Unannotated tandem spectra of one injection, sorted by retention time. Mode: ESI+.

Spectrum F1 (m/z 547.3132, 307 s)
(494.263 9999)
(126.024 9101)
(476.253 6357)
(197.135 3144)
(512.279 2571)
(530.285 2392)
(171.119 1747)
(223.151 1741)
(157.104 1557)
(145.103 1385)

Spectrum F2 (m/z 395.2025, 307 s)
(271.124 9999)
(395.202 8803)
(272.132 6967)
(226.126 4411)
(212.110 2719)
(124.078 1905)
(198.095 1442)
(120.082 1440)
(254.121 893)
(270.116 757)

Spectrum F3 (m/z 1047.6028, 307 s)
(478.269 9999)
(126.024 8017)
(496.280 2517)
(307.246 1682)
(197.135 1656)
(199.152 1404)
(159.119 1360)
(514.289 1359)
(253.198 1344)
(171.119 1286)

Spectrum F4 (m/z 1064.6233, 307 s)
(478.269 9999)
(126.024 9511)
(514.290 3628)
(496.278 3254)
(532.302 2976)
(479.273 2279)
(197.135 2251)
(307.245 2063)
(199.151 1867)
(253.199 1658)

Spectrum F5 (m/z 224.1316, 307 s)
(224.131 9999)
(93.071 6650)
(165.057 4421)
(121.067 2274)
(79.055 2087)
(91.055 1789)
(58.066 1343)
(60.082 766)
(119.051 712)
(124.078 563)

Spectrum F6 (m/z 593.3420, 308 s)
(344.178 9999)
(593.341 8593)
(343.170 5463)
(285.164 3213)
(468.256 1406)
(164.073 1385)
(136.078 1225)
(211.126 1085)
(225.142 1080)
(469.264 950)

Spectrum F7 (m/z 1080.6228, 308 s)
(478.269 9999)
(126.024 9047)
(514.290 4606)
(496.280 3835)
(532.304 3259)
(307.247 2849)
(197.135 2453)
(253.199 1953)
(335.242 1937)
(171.119 1573)

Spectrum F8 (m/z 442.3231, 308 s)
(371.263 9999)
(353.252 6567)
(389.274 3364)
(81.071 1780)
(95.087 1692)
(157.103 1629)
(93.071 1406)
(335.241 1340)
(107.087 1324)
(133.103 1236)

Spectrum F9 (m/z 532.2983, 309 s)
(126.024 9999)
(478.269 6889)
(460.259 1348)
(335.242 1250)
(479.273 1206)
(307.247 1199)
(159.119 1142)
(496.280 1131)
(197.135 1121)
(145.104 1022)

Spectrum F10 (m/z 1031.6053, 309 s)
(126.024 9999)
(480.285 8124)
(462.275 3442)
(159.120 1413)
(337.257 1239)
(105.071 1161)
(119.087 1108)
(199.151 1021)
(498.293 1003)
(147.119 977)

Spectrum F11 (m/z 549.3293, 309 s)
(478.269 9999)
(126.024 5527)
(496.280 1999)
(307.247 1332)
(197.135 1277)
(514.290 1128)
(253.198 1108)
(159.119 1043)
(199.151 1009)
(145.103 964)

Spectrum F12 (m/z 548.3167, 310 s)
(126.024 9999)
(513.279 9340)
(107.051 8559)
(512.275 5903)
(387.259 3257)
(388.261 3064)
(495.269 2239)
(93.071 2084)
(95.087 2010)
(478.270 2004)

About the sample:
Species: Mus musculus
Acquired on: Q Exactive
Study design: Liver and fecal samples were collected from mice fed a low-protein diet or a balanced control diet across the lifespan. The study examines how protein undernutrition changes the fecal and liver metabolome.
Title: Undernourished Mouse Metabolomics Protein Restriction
